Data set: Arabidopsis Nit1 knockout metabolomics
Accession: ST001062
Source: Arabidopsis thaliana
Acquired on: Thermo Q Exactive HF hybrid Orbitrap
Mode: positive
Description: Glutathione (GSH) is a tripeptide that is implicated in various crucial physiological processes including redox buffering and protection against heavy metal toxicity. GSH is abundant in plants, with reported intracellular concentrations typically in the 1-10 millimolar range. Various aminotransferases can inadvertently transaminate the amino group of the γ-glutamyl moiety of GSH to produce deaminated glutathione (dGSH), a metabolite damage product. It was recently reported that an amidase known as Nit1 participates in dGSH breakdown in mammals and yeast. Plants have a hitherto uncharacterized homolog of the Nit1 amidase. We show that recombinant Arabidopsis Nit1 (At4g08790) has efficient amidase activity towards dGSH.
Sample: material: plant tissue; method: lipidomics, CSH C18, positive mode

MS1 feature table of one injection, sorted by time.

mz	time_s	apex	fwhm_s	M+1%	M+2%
676.952	33	5.0e5	1	-	-
292.264	34	5.4e6	2	22	-
250.178	34	3.3e6	3	17	-
266.152	34	3.0e6	3	13	7
211.170	34	1.1e6	3	16	-
219.174	34	1.1e6	3	-	-
175.148	34	6.0e5	3	-	-
187.126	34	2.5e6	2	10	-
173.165	34	1.3e6	2	-	-
193.159	34	1.1e6	3	17	-
239.128	34	5.7e5	2	-	-
163.075	34	5.7e5	2	-	-
407.259	34	5.5e5	3	44	-
306.243	34	2.0e6	2	20	-
292.176	34	7.2e5	3	-	-
244.227	34	6.9e5	2	-	-
321.203	35	5.0e6	2	16	9
256.080	35	4.1e6	2	-	-
272.054	35	3.1e6	2	12	-
170.100	35	2.9e6	2	9	-
201.048	35	2.7e6	2	-	-
467.189	35	2.1e6	2	-	-
278.136	35	1.2e6	2	-	-
335.219	35	1.1e6	2	-	-
244.191	35	8.9e5	2	-	-
340.249	35	7.9e5	2	24	-
238.090	35	5.6e5	2	-	-
251.164	35	4.9e5	3	-	-
302.135	35	4.9e5	2	-	-
291.196	35	1.9e6	4	18	-
337.199	35	6.8e5	2	-	-
181.122	36	2.6e6	2	11	-
237.069	36	1.3e6	2	-	-
272.222	36	1.2e6	2	-	-
404.207	36	1.0e6	2	-	-
387.181	36	7.7e5	2	-	-
432.238	36	7.4e5	2	31	-
254.212	36	7.1e5	1	-	-
336.253	36	6.2e5	2	-	-
307.206	36	5.5e5	2	-	-
367.275	36	5.8e5	1	-	-
192.139	37	1.7e6	2	-	-
255.159	37	5.6e5	2	-	-
400.130	37	1.1e6	3	31	-
229.069	37	6.2e5	2	-	-
191.164	37	6.1e5	2	-	-
343.296	38	3.4e6	2	22	-
327.008	39	1.2e6	2	-	-
329.005	39	1.2e6	2	-	-
248.114	39	7.6e5	2	-	-
275.201	39	4.2e6	2	-	-
340.249	39	3.3e6	2	23	-
1048.825	39	2.8e6	3	-	-
368.280	39	2.4e6	2	20	-
257.190	39	2.0e6	2	21	-
158.154	39	1.1e6	2	-	-
345.204	39	6.5e5	2	-	-
272.259	40	5.5e5	2	-	-
1052.580	40	1.1e6	2	109	-
1052.830	40	1.5e6	2	21	-
1053.331	40	9.0e5	3	18	21
311.127	40	6.6e5	2	-	-
271.169	41	1.8e6	2	21	-
271.144	41	1.5e6	2	15	-
453.168	41	9.0e5	2	25	-
437.194	41	6.7e5	2	30	-
261.181	41	5.5e5	1	-	-
502.317	41	5.5e5	2	-	-
172.170	42	9.6e5	2	-	-
256.227	42	8.9e5	4	14	-
209.154	43	9.2e5	2	-	-
275.201	43	7.7e5	2	-	-
343.227	44	1.9e6	3	24	-
363.262	44	1.4e6	2	-	-
428.385	44	1.4e6	2	-	-
425.230	44	5.8e5	2	29	-
420.275	44	1.7e6	2	27	-
448.306	44	1.0e6	2	27	-
200.238	44	5.1e5	2	-	-
509.273	45	4.6e6	1	-	-
504.317	45	3.2e6	1	-	-
214.252	45	2.9e6	2	15	-
325.238	45	1.2e6	2	-	-
230.248	45	4.9e6	1	14	-
348.326	45	4.3e6	1	24	-
301.217	45	1.5e6	1	20	-
378.291	45	1.4e6	1	-	-
227.201	45	9.6e5	2	-	-
372.275	45	7.5e5	2	-	-
283.206	45	7.1e5	1	-	-
615.405	45	6.5e5	2	43	-
357.148	45	6.3e5	2	-	-
633.416	45	6.3e5	2	41	-
690.435	45	5.2e5	1	-	-
358.296	45	5.2e5	2	-	-
352.285	45	5.2e5	2	-	-
435.290	45	4.9e5	7	30	-
213.149	46	4.0e6	1	-	-
338.269	46	3.6e6	2	21	-
149.024	46	2.9e6	9	-	-
181.122	46	2.2e6	2	13	-
191.180	46	1.9e6	2	-	-
360.311	46	1.6e6	2	-	-
376.306	46	1.4e6	2	-	-
245.117	46	1.3e6	1	19	-
219.175	46	1.2e6	2	21	-
315.194	46	1.0e6	1	-	-
275.201	46	8.8e5	2	-	-
135.117	46	8.0e5	2	-	-
237.185	46	7.8e5	3	-	-
278.212	46	6.4e5	1	-	-
297.243	46	6.4e5	2	-	-
131.129	47	1.9e6	3	-	-
331.217	49	5.2e5	5	24	-
149.024	49	3.1e6	10	-	-
259.148	50	6.0e5	27	-	-
332.280	51	5.1e5	4	20	-
599.410	52	1.7e6	4	46	13
131.129	52	1.7e6	8	-	-
221.118	53	1.1e6	3	14	-
322.238	53	9.0e5	3	20	-
277.180	53	6.8e5	3	16	-
233.112	53	5.1e5	6	15	-
279.102	53	9.2e5	3	22	-
373.253	53	7.5e5	4	32	-
294.207	53	6.9e5	3	16	-
327.078	54	1.0e6	3	21	-
255.178	54	7.8e5	4	18	8
391.264	54	7.7e5	6	29	-
372.136	54	5.4e5	3	21	-
518.325	54	2.1e6	6	30	5
244.227	54	1.1e6	4	13	-
214.102	57	9.4e5	46	-	-
316.285	57	1.6e6	4	21	-
309.222	57	8.3e5	3	25	-
327.232	58	2.0e6	4	27	2
371.163	58	7.2e5	7	21	-
316.227	58	5.5e5	4	19	-
329.317	59	1.1e6	3	17	-
322.238	59	6.5e5	3	27	-
294.207	60	1.7e6	3	18	-
214.099	60	7.9e5	8	-	-
308.256	60	3.4e6	3	17	-
268.264	60	3.4e6	4	18	-
267.186	61	2.3e6	7	8	-
480.354	61	1.2e6	2	26	-
422.375	62	9.5e5	4	26	6
341.094	63	2.0e6	2	20	-
267.173	63	1.0e6	3	14	-
386.152	63	1.0e6	2	23	-
367.246	63	7.1e5	3	22	-
520.341	64	4.7e6	3	32	6
537.304	64	1.7e6	3	28	6
532.349	64	1.1e6	3	32	7
815.456	64	5.2e5	4	43	26
256.300	64	1.7e6	3	19	-
149.024	65	2.8e6	7	-	-
383.259	65	2.2e6	3	27	5
478.293	65	9.7e5	3	28	-
364.270	65	7.1e5	3	22	-
271.227	65	6.1e5	5	21	-
599.410	66	5.3e6	4	44	-
131.129	66	8.6e5	9	-	-
335.126	67	3.1e6	2	23	-
351.100	67	7.6e5	2	23	-
286.238	67	6.3e5	3	-	-
318.301	67	4.4e6	3	19	2
340.283	67	7.2e5	5	17	-
537.304	68	6.4e5	3	34	-
532.349	68	6.4e5	3	27	-
268.194	69	2.2e6	3	-	-
613.411	69	2.0e6	3	43	-
820.522	69	1.6e6	3	48	15
163.133	69	1.4e6	33	-	-
184.100	69	9.7e5	2	12	-
775.464	69	6.3e5	3	48	13
141.001	69	2.8e6	19	-	-
466.293	69	9.4e5	3	23	-
277.216	69	5.0e5	3	25	-
258.280	70	1.0e6	4	18	-
295.227	70	5.0e5	3	22	-
478.293	70	1.1e6	3	30	-
130.159	71	3.6e6	38	-	-
214.099	71	7.5e5	3	-	-
486.356	72	6.2e5	2	25	-
397.293	72	1.1e6	5	23	-
444.309	72	1.0e6	2	24	-
357.300	72	9.3e5	5	18	-
323.197	72	6.8e5	3	-	-
579.294	72	3.6e6	2	34	-
317.115	72	3.1e6	3	17	5
366.264	72	1.8e6	3	26	-
121.029	72	5.5e5	3	-	-
247.227	74	2.7e6	3	15	-
674.440	74	2.6e6	3	42	9
264.254	74	1.4e6	3	-	-
308.280	74	1.1e6	3	19	-
292.285	74	5.8e5	3	-	-
291.253	74	5.8e5	3	-	-
355.110	75	1.1e6	3	23	-
